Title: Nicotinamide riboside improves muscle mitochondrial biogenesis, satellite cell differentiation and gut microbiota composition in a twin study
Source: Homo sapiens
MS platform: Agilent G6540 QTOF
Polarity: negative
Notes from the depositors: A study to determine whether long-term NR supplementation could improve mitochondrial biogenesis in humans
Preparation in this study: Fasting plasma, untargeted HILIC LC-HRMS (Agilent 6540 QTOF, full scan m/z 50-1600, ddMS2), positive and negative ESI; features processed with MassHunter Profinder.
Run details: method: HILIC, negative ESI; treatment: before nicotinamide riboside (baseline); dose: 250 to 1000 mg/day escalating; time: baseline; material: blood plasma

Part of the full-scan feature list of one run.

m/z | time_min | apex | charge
320.993 | 10.63 | 8.4e2 | -
180.989 | 10.65 | 1.0e3 | -
416.999 | 10.65 | 8.7e2 | -
423.000 | 10.65 | 8.5e2 | -
502.998 | 10.65 | 8.3e2 | -
344.983 | 10.73 | 9.9e2 | -
486.996 | 10.73 | 8.2e2 | -
508.992 | 10.74 | 9.4e2 | -
346.995 | 10.76 | 1.0e3 | -
394.978 | 10.77 | 9.9e2 | -
364.988 | 10.77 | 8.3e2 | -
450.993 | 10.79 | 8.8e2 | -
490.993 | 10.80 | 1.0e3 | -
470.992 | 10.80 | 9.4e2 | -
544.996 | 10.80 | 9.0e2 | -
630.998 | 10.83 | 1.0e3 | -
406.994 | 10.83 | 9.5e2 | -
430.995 | 10.83 | 9.3e2 | -
623.001 | 10.84 | 9.0e2 | -
578.990 | 10.84 | 8.7e2 | -
593.006 | 10.84 | 8.7e2 | -
719.003 | 10.84 | 8.6e2 | -
711.001 | 10.84 | 8.6e2 | -
646.997 | 10.84 | 8.2e2 | -
491.000 | 10.85 | 1.2e3 | -
532.998 | 10.85 | 9.6e2 | -
302.991 | 10.85 | 8.8e2 | -
394.997 | 10.85 | 8.7e2 | -
585.001 | 10.86 | 8.8e2 | -
372.999 | 10.87 | 8.6e2 | -
434.998 | 10.87 | 8.6e2 | -
390.997 | 10.88 | 1.0e3 | -
454.999 | 10.88 | 1.0e3 | -
468.989 | 10.88 | 9.7e2 | -
717.000 | 10.88 | 8.6e2 | -
306.998 | 10.89 | 1.1e3 | -
600.991 | 10.89 | 9.7e2 | -
330.999 | 10.89 | 9.3e2 | -
602.994 | 10.90 | 1.0e3 | -
366.984 | 10.90 | 8.9e2 | -
